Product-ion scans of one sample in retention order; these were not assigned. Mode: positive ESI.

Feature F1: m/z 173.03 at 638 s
Mz <- c(97.0077, 99.0033, 122.0194, 132.0037, 145.0354, 149.9406, 150.0144, 173.0303)
intensity <- c(3, 11, 65, 20, 3, 5, 100, 7)

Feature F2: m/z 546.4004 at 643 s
Mz <- c(85.1013, 87.0444, 89.0598, 93.0698, 95.0859, 107.0853, 121.0648, 133.0861, 135.1091, 147.0808, 149.0963, 154.9779, 163.1125, 165.0910, 167.1065, 177.1125, 193.1405, 197.2536, 206.2644, 209.1174, 216.9226, 247.2051, 291.2315, 315.1814, 335.2566, 403.2303, 529.3755)
intensity <- c(18, 13, 100, 3, 4, 3, 35, 65, 3, 13, 12, 3, 5, 25, 3, 21, 3, 3, 3, 14, 6, 26, 39, 3, 5, 20, 22)

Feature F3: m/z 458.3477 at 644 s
Mz <- c(80.9480, 81.0700, 85.1015, 89.0598, 93.0700, 95.0856, 97.0649, 97.1016, 109.1011, 119.9728, 121.0651, 121.1011, 123.0806, 123.1167, 133.0860, 147.0804, 163.1481, 165.0912, 177.1127, 199.0656, 209.1174, 247.2060, 291.2324, 301.2881, 315.1805, 319.2990, 397.6776, 399.8243, 441.3224, 447.3497)
intensity <- c(6, 12, 28, 69, 8, 23, 5, 4, 8, 4, 76, 10, 9, 7, 73, 6, 7, 49, 7, 5, 20, 11, 27, 6, 100, 8, 5, 6, 28, 10)

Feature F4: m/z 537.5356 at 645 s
Mz <- c(281.2950, 282.2791, 299.3055, 537.5362)
intensity <- c(30, 100, 19, 4)

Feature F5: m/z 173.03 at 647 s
Mz <- c(90.9033, 97.0078, 99.0034, 122.0194, 131.9298, 132.0037, 145.0354, 149.9406, 150.0144, 173.0304)
intensity <- c(5, 2, 13, 68, 3, 21, 4, 12, 100, 7)

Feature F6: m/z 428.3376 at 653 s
Mz <- c(81.0703, 83.0858, 85.0651, 93.0701, 95.0856, 97.0650, 97.1013, 99.0805, 101.9146, 107.0857, 109.1013, 111.0809, 111.1170, 119.0854, 121.1014, 123.1171, 125.0963, 133.1019, 135.1170, 137.1326, 142.1223, 147.1172, 149.1325, 161.1335, 163.1485, 175.1483, 177.1638, 189.1634, 191.1792, 271.1547, 301.2890, 319.2999, 325.3289, 336.3264, 354.3384, 355.3216)
intensity <- c(46, 30, 6, 9, 67, 6, 43, 4, 4, 9, 53, 8, 17, 6, 24, 35, 7, 8, 26, 7, 5, 7, 8, 6, 5, 6, 5, 4, 5, 6, 39, 100, 6, 65, 9, 16)

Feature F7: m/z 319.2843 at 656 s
Mz <- c(81.0704, 82.9449, 85.1014, 89.0599, 95.0857, 107.0704, 109.1015, 112.9589, 121.1014, 123.0805, 123.8893, 133.0860, 151.0965)
intensity <- c(4, 3, 14, 100, 5, 4, 3, 2, 5, 28, 2, 22, 37)

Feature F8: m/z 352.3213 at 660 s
Mz <- c(79.0544, 81.0701, 83.0857, 93.0700, 95.0856, 97.0648, 97.1012, 107.0856, 109.1013, 111.1170, 119.0857, 121.1012, 123.1169, 131.0855, 133.1013, 135.1169, 137.1326, 141.1275, 145.1014, 147.1168, 149.1327, 151.1482, 153.1274, 159.1171, 161.1327, 163.1484, 165.1640, 173.1326, 187.1483, 195.1744, 209.1535, 299.2732, 307.2992, 317.2839, 335.2945, 352.3216)
intensity <- c(6, 64, 20, 9, 70, 4, 13, 9, 43, 4, 4, 12, 24, 4, 5, 10, 13, 6, 4, 5, 6, 5, 6, 4, 7, 4, 4, 5, 6, 4, 4, 5, 6, 16, 100, 23)

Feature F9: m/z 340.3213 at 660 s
Mz <- c(81.0702, 83.0858, 93.0699, 95.0857, 97.1013, 107.0856, 109.1014, 111.0807, 111.1170, 121.1016, 123.1169, 125.0963, 125.1328, 133.1012, 135.1169, 137.1323, 139.1119, 141.1275, 147.1169, 149.1326, 151.1486, 161.1328, 165.1274, 175.1485, 179.1440, 189.1638, 191.1799, 193.1584, 203.1800, 205.1965, 277.2890, 287.2732, 295.2990, 305.2838, 323.2941, 340.3223)
intensity <- c(64, 76, 10, 51, 100, 13, 44, 11, 57, 20, 32, 9, 23, 11, 13, 14, 8, 29, 19, 14, 11, 16, 11, 17, 9, 10, 7, 11, 8, 9, 8, 25, 19, 43, 17, 49)

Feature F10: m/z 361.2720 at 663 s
Mz <- c(78.0115, 80.0573, 104.9683, 122.9787, 123.1173, 165.9116, 255.2323, 361.2731)
intensity <- c(2, 3, 4, 5, 3, 3, 17, 100)

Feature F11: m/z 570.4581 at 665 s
Mz <- c(85.1013, 87.0443, 89.0599, 97.1011, 111.1169, 117.0910, 131.0701, 133.0861, 177.1126, 221.1393, 227.2009, 271.2629, 315.2903, 371.2277, 447.3459, 553.4346)
intensity <- c(13, 5, 100, 4, 2, 6, 2, 59, 23, 2, 3, 5, 3, 6, 2, 12)

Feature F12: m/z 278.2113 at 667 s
Mz <- c(151.0631, 166.0866, 278.2114)
intensity <- c(22, 68, 100)

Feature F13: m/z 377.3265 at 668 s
Mz <- c(85.1015, 89.0599, 101.0598, 121.1014, 123.0806, 133.0861, 151.0963, 159.1167, 163.1120, 171.1961, 177.1123, 181.1226, 195.1234, 254.0954, 297.2394, 359.2943)
intensity <- c(16, 100, 4, 17, 99, 41, 3, 3, 4, 4, 5, 15, 32, 4, 19, 6)

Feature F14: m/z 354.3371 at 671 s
Mz <- c(81.0700, 83.0857, 85.1013, 93.0699, 95.0856, 97.0651, 97.1013, 103.0756, 107.0859, 109.1012, 111.0809, 111.1169, 121.1013, 123.1170, 125.1325, 133.1013, 135.1170, 137.1325, 139.1118, 147.1173, 149.1329, 151.1483, 155.1432, 161.1326, 165.1276, 165.1638, 175.1484, 189.1650, 193.1588, 203.1799, 207.1746, 301.2888, 309.3153, 319.3002, 337.3104, 354.3372)
intensity <- c(53, 77, 22, 6, 77, 6, 100, 33, 10, 37, 10, 51, 20, 16, 20, 10, 20, 14, 6, 17, 16, 5, 28, 14, 6, 5, 13, 9, 9, 10, 5, 22, 15, 43, 17, 39)

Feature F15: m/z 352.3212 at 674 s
Mz <- c(111.0442, 130.1596, 142.1595, 240.2688, 242.2845, 352.3219)
intensity <- c(71, 6, 4, 35, 100, 11)

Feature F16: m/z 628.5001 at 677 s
Mz <- c(83.0858, 85.1014, 87.0445, 89.0599, 97.1015, 111.1168, 117.0910, 133.0861, 177.1125, 221.1381, 283.1737, 285.2788, 329.3059, 415.2559, 447.3476, 611.4706, 628.5029)
intensity <- c(3, 14, 5, 100, 7, 5, 6, 63, 20, 6, 2, 7, 3, 3, 5, 8, 5)

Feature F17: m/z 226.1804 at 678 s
Mz <- c(79.0545, 81.0701, 83.0494, 83.0857, 85.0650, 91.0543, 93.0700, 95.0856, 97.0650, 97.1013, 105.0700, 107.0856, 109.0649, 109.1013, 111.0806, 114.0915, 114.9563, 116.9720, 117.0699, 117.9798, 119.0858, 121.1013, 131.0857, 133.1013, 135.1170, 145.1013, 147.1169, 149.1327, 161.9698, 163.1484, 173.1327, 180.1749, 191.1431, 208.1699, 209.1539, 226.1805)
intensity <- c(26, 93, 6, 18, 5, 15, 40, 82, 13, 8, 10, 61, 7, 13, 11, 5, 5, 7, 9, 17, 6, 24, 50, 5, 7, 10, 19, 24, 20, 32, 100, 12, 26, 6, 21, 34)

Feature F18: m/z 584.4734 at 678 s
Mz <- c(83.0859, 85.1014, 87.0442, 89.0599, 97.1011, 107.0702, 111.1171, 117.0910, 125.1324, 133.0861, 177.1124, 241.2533, 283.1751, 285.2792, 329.3053, 371.2293, 447.3473, 567.4485, 584.4735)
intensity <- c(4, 15, 4, 100, 7, 3, 4, 5, 2, 59, 17, 2, 3, 8, 4, 7, 4, 11, 3)

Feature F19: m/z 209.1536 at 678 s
Mz <- c(79.0545, 81.0702, 83.0493, 83.0858, 91.0543, 93.0700, 94.0778, 95.0857, 97.0649, 98.0602, 98.0727, 105.0700, 107.0857, 109.1013, 111.0808, 113.0837, 114.0915, 117.0699, 121.1013, 126.0915, 131.0858, 133.1014, 135.0808, 135.1173, 145.1013, 147.1171, 149.0963, 149.1327, 163.1118, 163.1484, 166.1230, 173.1328, 174.1365, 191.1433, 192.1494, 209.1540)
intensity <- c(21, 89, 7, 12, 10, 34, 10, 100, 23, 6, 11, 6, 39, 19, 10, 6, 24, 8, 17, 6, 33, 8, 6, 6, 10, 19, 21, 24, 7, 19, 13, 65, 10, 23, 10, 77)

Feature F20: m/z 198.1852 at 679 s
Mz <- c(81.0700, 83.0494, 83.0858, 85.0648, 86.0604, 88.9174, 93.0700, 95.0857, 97.0647, 97.1013, 100.0758, 107.0855, 109.1012, 111.0808, 112.9514, 113.0823, 114.0915, 121.1013, 123.1170, 125.0963, 128.1073, 135.1171, 137.1704, 142.1226, 156.1750, 163.1484, 181.1589, 198.1857)
intensity <- c(33, 4, 78, 3, 13, 3, 11, 26, 23, 60, 20, 35, 16, 21, 3, 3, 24, 28, 12, 14, 11, 7, 3, 11, 12, 94, 54, 100)

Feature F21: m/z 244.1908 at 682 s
Mz <- c(79.0545, 81.0701, 83.0858, 85.0650, 86.0600, 91.0545, 93.0700, 95.0857, 97.0650, 97.1013, 99.0805, 100.0758, 107.0857, 109.1014, 111.0806, 111.1169, 114.0915, 121.1013, 123.1169, 125.0963, 128.1072, 131.0857, 133.1014, 135.1170, 139.1120, 149.1326, 163.1484, 173.1328, 180.1752, 181.1590, 191.1432, 198.1854, 209.1540, 226.1806, 227.1651, 244.1910)
intensity <- c(8, 57, 58, 7, 2, 3, 18, 34, 12, 56, 6, 5, 34, 9, 15, 9, 4, 37, 6, 8, 2, 6, 6, 8, 4, 2, 100, 7, 5, 80, 3, 10, 9, 17, 5, 15)

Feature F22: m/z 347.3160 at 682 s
Mz <- c(82.1049, 85.1014, 89.0599, 97.1010, 103.0098, 107.0701, 133.0866, 141.9132, 151.0968, 255.0970)
intensity <- c(4, 11, 100, 5, 4, 5, 16, 5, 39, 4)

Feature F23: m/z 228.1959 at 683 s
Mz <- c(81.0701, 83.0858, 85.0651, 93.0700, 95.0857, 97.0648, 97.1014, 101.1155, 105.0701, 107.0858, 109.1013, 111.0807, 116.9519, 117.9596, 118.9676, 119.0859, 119.9752, 121.1012, 123.1170, 133.1014, 134.9623, 135.1172, 135.9707, 137.0966, 141.9837, 142.9914, 147.1170, 149.1325, 151.1479, 163.9651, 175.1485, 181.9763, 186.9815, 193.1595, 211.1694, 228.1963)
intensity <- c(38, 32, 8, 11, 100, 10, 25, 6, 8, 7, 64, 13, 16, 11, 18, 20, 42, 7, 7, 23, 8, 7, 7, 9, 7, 10, 12, 10, 12, 45, 75, 8, 8, 27, 8, 10)

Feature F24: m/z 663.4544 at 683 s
Mz <- c(327.0779, 383.1412, 439.2038, 495.2665, 551.3291, 607.3924, 663.4553)
intensity <- c(30, 45, 66, 100, 42, 22, 6)

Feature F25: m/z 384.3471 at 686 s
Mz <- c(81.0701, 83.0857, 85.1014, 86.0602, 92.0529, 93.0699, 95.0856, 97.0649, 97.1013, 100.0760, 107.0856, 109.1012, 111.0802, 111.1171, 114.0915, 121.1012, 123.1169, 125.0962, 125.1325, 128.1070, 135.1171, 137.1325, 139.1119, 142.1228, 149.1330, 153.1278, 156.1383, 163.1479, 191.1789, 205.1943, 303.3044, 321.3156, 338.3420)
intensity <- c(16, 22, 6, 2, 4, 6, 17, 6, 26, 10, 7, 14, 8, 13, 9, 11, 6, 5, 4, 6, 16, 3, 4, 4, 12, 2, 4, 8, 2, 2, 23, 33, 100)

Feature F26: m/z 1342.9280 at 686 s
Mz <- c(150.0237, 197.9196, 327.0780, 383.1422, 439.2036, 495.2663, 495.3357, 551.3295, 593.6305, 607.3934, 663.4547, 696.0959, 777.6732, 860.6318, 892.5945, 907.0038, 1084.6017, 1305.3038)
intensity <- c(2, 2, 9, 27, 60, 100, 5, 49, 2, 55, 72, 3, 2, 3, 3, 3, 3, 3)

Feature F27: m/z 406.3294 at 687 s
Mz <- c(283.2632, 360.3246, 406.3302)
intensity <- c(100, 24, 28)

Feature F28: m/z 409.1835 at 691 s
Mz <- c(89.0420, 116.0530, 128.1438, 172.1157, 204.0879)
intensity <- c(5, 71, 2, 100, 22)

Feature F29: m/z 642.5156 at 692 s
Mz <- c(81.0445, 83.0856, 85.1015, 87.0442, 89.0599, 97.1013, 113.1326, 117.0911, 133.0860, 177.1125, 299.2922, 335.3410, 343.3226, 447.3471, 470.3852, 625.4858, 630.1935)
intensity <- c(2, 3, 14, 8, 100, 9, 2, 4, 51, 17, 2, 3, 3, 2, 3, 5, 2)

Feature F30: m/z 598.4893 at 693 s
Mz <- c(83.0857, 85.1013, 87.0442, 89.0598, 97.1016, 133.0861, 158.9641, 177.1124, 226.9537, 266.0226, 299.2936, 371.2285, 447.3485, 581.4672)
intensity <- c(4, 14, 5, 100, 5, 73, 6, 21, 5, 4, 4, 7, 6, 6)

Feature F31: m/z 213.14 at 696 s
Mz <- c(95.0158, 113.0164, 129.0480, 131.0273, 145.0430, 147.0222, 179.0999, 195.0947, 195.1315, 197.1107, 213.1421)
intensity <- c(1, 1, 20, 7, 33, 2, 6, 1, 20, 8, 100)

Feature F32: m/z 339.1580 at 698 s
Mz <- c(111.9269, 142.9387, 145.9900, 165.9464, 276.1365, 339.1570)
intensity <- c(2, 83, 2, 2, 2, 100)

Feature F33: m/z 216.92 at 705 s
Mz <- c(80.9481, 90.9768, 107.9668)
intensity <- c(100, 28, 2)

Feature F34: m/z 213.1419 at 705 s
Mz <- c(113.0169, 129.0479, 131.0274, 145.0430, 147.0226, 179.1001, 195.1315, 197.1108, 213.1422)
intensity <- c(1, 20, 5, 34, 1, 5, 18, 9, 100)

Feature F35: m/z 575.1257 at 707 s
Mz <- c(371.1634, 439.1511)
intensity <- c(100, 28)

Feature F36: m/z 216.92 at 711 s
Mz <- c(80.9481, 90.9768, 107.9670)
intensity <- c(100, 28, 3)

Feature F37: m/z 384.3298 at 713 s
Mz <- c(81.0701, 83.0858, 92.0526, 93.0701, 95.0857, 97.0649, 97.1013, 100.0759, 105.0698, 107.0857, 109.1014, 111.0804, 111.1171, 114.0918, 119.0858, 121.1014, 123.1172, 128.1073, 133.1012, 135.1169, 137.1326, 142.1234, 147.1174, 149.1328, 151.1478, 161.1335, 163.1487, 173.1360, 175.1485, 189.1640, 241.1622, 301.2893, 319.3001, 336.3268, 367.3018, 384.3291)
intensity <- c(63, 43, 6, 20, 81, 6, 44, 7, 13, 19, 51, 14, 13, 16, 14, 21, 27, 6, 23, 20, 14, 5, 13, 13, 7, 7, 7, 6, 12, 6, 5, 42, 98, 50, 12, 100)

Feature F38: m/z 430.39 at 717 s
Mz <- c(90.9768, 158.9643, 226.9519, 311.2941, 430.3899)
intensity <- c(50, 37, 34, 100, 24)

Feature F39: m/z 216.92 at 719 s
Mz <- c(80.9481, 90.9768)
intensity <- c(100, 26)

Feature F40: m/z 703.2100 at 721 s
Mz <- c(90.9768, 91.0573, 158.9643, 223.0643, 226.9519, 285.0092, 286.0102, 294.9391, 299.0618, 300.0616, 355.0714, 356.0730, 359.0282, 360.0275, 362.9271, 430.9137)
intensity <- c(40, 8, 47, 4, 100, 4, 4, 6, 6, 2, 8, 8, 5, 6, 19, 4)

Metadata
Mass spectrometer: Q-Exactive
Run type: medium control
Material: culture dissolved organic matter
Extract: filtered (DOM)
Dataset: Pseudonitzschia Metabolomes
Keywords: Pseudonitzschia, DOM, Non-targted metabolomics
